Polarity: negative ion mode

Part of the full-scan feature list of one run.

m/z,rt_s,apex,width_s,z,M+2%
927.261,130,9.1e0,5,-,-
1151.869,130,1.5e1,4,-,-
103.924,130,1.4e1,4,-,-
1845.080,130,1.4e1,4,-,-
102.952,131,1.5e1,19,-,-
1305.906,131,6.7e0,4,-,-
147.068,132,2.0e1,4,-,-
1844.612,132,9.1e0,4,-,-
565.048,133,2.0e1,8,-,-
206.975,133,1.0e1,5,-,-
720.057,135,6.0e1,6,-,-
620.899,135,2.9e1,4,-,-
805.000,135,1.8e1,6,-,-
1141.122,136,3.3e1,4,-,-
1169.071,136,7.1e1,3,-,-
145.054,136,4.2e1,3,-,-
1492.208,136,3.2e1,3,-,-
229.019,136,1.9e1,5,-,-
179.884,136,1.6e1,4,-,-
119.039,136,1.6e1,3,-,-
1567.110,136,1.3e1,3,1,-
470.022,137,6.8e1,3,-,-
1516.183,137,6.5e1,4,-,-
907.008,137,6.5e1,3,-,-
907.143,137,5.6e1,2,-,-
1137.188,137,5.1e1,2,-,-
243.014,137,4.7e1,2,-,-
1549.120,137,4.2e1,3,-,-
176.004,137,4.0e1,3,-,-
772.055,137,3.8e1,5,-,-
101.028,137,3.0e1,5,-,-
376.338,137,2.5e1,4,-,-
1256.041,137,2.2e1,2,-,-
791.147,138,4.5e1,4,-,-
1181.080,138,3.8e1,5,-,-
375.965,138,3.4e1,4,-,-
870.116,138,3.3e1,4,-,-
795.022,138,3.0e1,5,-,-
370.814,138,2.4e1,5,-,-
866.995,138,2.2e1,4,-,-
843.073,138,2.0e1,4,-,-
635.958,139,4.9e1,5,-,-
375.783,139,3.5e1,4,-,-
1628.495,139,2.5e1,5,-,-
325.118,139,2.0e1,4,-,-
248.852,139,7.1e1,5,-,-
803.021,139,5.9e1,5,-,-
522.928,140,3.4e1,7,-,-
636.974,140,2.2e1,4,-,-
168.894,140,1.8e1,4,-,-
345.920,140,4.7e1,4,-,-
414.024,140,3.2e1,3,-,-
345.004,140,2.2e1,5,-,-
152.901,141,3.5e1,6,-,-
442.014,141,2.8e1,2,-,-
520.924,141,1.2e1,4,-,-
161.048,141,2.6e1,3,-,-
373.172,141,2.2e1,3,-,-
102.950,142,1.2e1,9,-,-
949.332,143,1.2e1,3,-,-
103.919,143,6.1e0,4,-,-
562.996,144,7.0e1,3,-,-
206.980,144,8.1e0,5,-,-
180.063,145,2.6e1,3,-,-
367.072,146,4.1e1,3,-,-
449.134,146,9.1e0,4,-,-
705.171,146,4.8e1,3,-,-
748.108,146,2.8e1,3,-,-
545.090,146,2.5e1,3,-,-
622.055,146,6.1e0,3,-,-
708.158,147,5.3e1,2,-,-
752.091,147,5.1e1,2,-,-
397.021,147,5.1e1,4,-,-
709.157,147,4.8e1,2,-,-
465.978,147,3.9e1,2,-,-
396.018,147,3.5e1,2,-,-
821.263,147,6.1e0,4,-,-
101.027,147,5.8e1,3,-,-
441.024,147,3.0e1,3,-,-
465.161,147,1.8e1,3,-,-
161.047,148,6.6e1,4,-,-
358.031,148,5.1e1,8,-,-
356.995,148,4.1e1,3,-,-
113.025,148,3.5e1,4,-,-
141.023,149,3.1e1,4,-,-
398.016,150,3.1e1,4,-,-
111.012,150,2.3e1,3,-,-
651.157,150,6.5e0,3,-,-
365.046,151,2.0e1,3,-,-
869.215,151,5.1e0,3,-,-
433.011,151,1.7e1,4,-,-
102.948,151,1.6e1,3,-,-
183.020,152,1.9e1,5,-,-
411.946,152,2.2e1,2,-,-
116.931,152,1.5e1,5,-,-
611.145,152,7.2e0,4,-,-
343.103,153,1.1e1,5,-,-
103.058,154,2.3e1,3,-,-
176.038,154,5.5e1,3,-,-
1093.339,155,1.1e1,5,-,-
115.922,155,7.1e0,5,-,-
461.036,155,3.0e1,5,-,-
495.042,155,2.9e1,3,-,-
116.935,155,1.2e1,4,-,-
102.950,157,2.0e1,11,-,-
103.927,157,8.1e0,5,-,-
366.096,158,8.6e0,3,-,-
114.058,158,2.0e1,3,-,-
146.945,158,7.1e0,6,-,-
156.067,159,1.2e1,3,-,-
963.331,159,1.2e1,5,-,-
342.093,159,1.2e1,4,-,-
134.991,159,8.1e0,6,-,-
392.008,160,5.6e1,3,-,-
315.071,160,3.3e1,4,-,-
207.091,160,2.2e1,2,-,-
161.051,160,1.5e1,6,-,-
480.035,160,1.4e1,4,-,-
322.098,161,6.6e1,3,-,-
376.059,161,6.0e1,4,-,-
547.134,161,5.7e1,3,1,-
152.897,161,8.0e0,9,-,-
101.025,161,7.1e0,5,-,-
833.297,161,5.2e1,6,1,-
358.032,161,2.2e1,7,-,-
596.109,161,1.8e1,3,-,-
466.058,162,6.2e1,3,-,-
178.983,162,6.1e0,4,-,-
461.138,162,3.3e1,3,-,-
271.022,162,2.4e1,3,-,-
359.036,163,6.1e0,6,-,-
296.011,165,1.8e1,3,-,-
508.102,166,5.0e1,3,-,-
206.978,166,1.2e1,4,-,-
385.181,166,1.1e1,4,-,-
477.028,166,1.0e1,4,-,-
547.137,167,1.8e1,2,-,-
514.222,167,1.8e1,5,-,-
506.087,168,1.7e1,3,-,-
477.000,168,5.1e0,3,-,-
102.953,168,1.8e1,13,-,-
146.938,168,8.2e0,4,-,-
134.985,168,7.1e0,5,-,-
373.049,170,2.3e1,3,-,-
375.038,170,2.3e1,4,-,-
359.013,170,1.9e1,4,-,-
183.022,170,1.7e1,6,-,-
657.239,170,6.5e0,4,-,-
104.932,170,5.1e0,6,-,-
727.205,170,1.5e1,5,-,-
156.900,171,5.1e0,6,-,-
959.187,172,4.3e1,2,-,-
979.183,172,4.1e1,2,-,-
548.053,172,4.0e1,3,-,-
534.010,172,2.9e1,3,-,-
451.056,172,1.0e1,3,-,-
628.982,173,3.2e1,3,-,-
480.740,173,2.7e1,3,-,-
175.060,173,7.4e0,3,-,-
115.925,173,6.8e0,4,-,-
137.012,173,5.5e1,46,-,-
118.994,173,1.3e1,3,-,-
446.088,174,4.0e1,4,-,-
116.931,174,2.2e1,23,-,-
583.162,174,2.2e1,4,-,-
102.954,174,1.4e1,5,-,-
134.993,174,6.1e0,6,-,-
593.177,175,5.7e1,3,-,-
708.197,176,4.7e1,4,-,-
600.108,176,1.1e1,4,-,-
112.987,176,6.1e0,5,-,-
103.923,176,1.8e1,6,-,-
432.106,177,6.7e1,2,-,-
159.902,177,5.1e0,5,-,-
513.172,178,4.1e1,3,-,-
447.124,178,9.0e0,5,-,-
780.109,178,4.3e1,4,1,-
485.977,178,3.2e1,4,-,-
1114.264,179,4.9e1,3,-,-
456.030,179,1.9e1,3,-,-
152.899,179,1.8e1,4,-,-
373.047,179,1.6e1,4,-,-
117.937,179,6.8e0,8,-,-
978.322,180,1.1e1,4,-,-
1153.410,181,5.8e1,4,-,-
156.901,181,7.1e0,4,-,-
373.060,182,1.2e1,4,-,-
429.142,182,6.1e0,6,-,-
118.998,183,7.7e0,3,-,-
152.907,183,5.1e0,3,-,-
103.926,184,1.1e1,7,-,-
146.941,185,1.2e1,7,-,-
408.049,186,5.3e1,3,-,-
1297.475,186,1.3e1,4,-,-
183.019,187,1.6e1,5,-,-
481.203,188,6.5e1,3,-,-
518.965,189,4.4e1,3,-,-
116.932,189,3.0e1,5,-,-
152.901,189,1.2e1,3,-,-
226.882,189,6.1e0,4,-,-
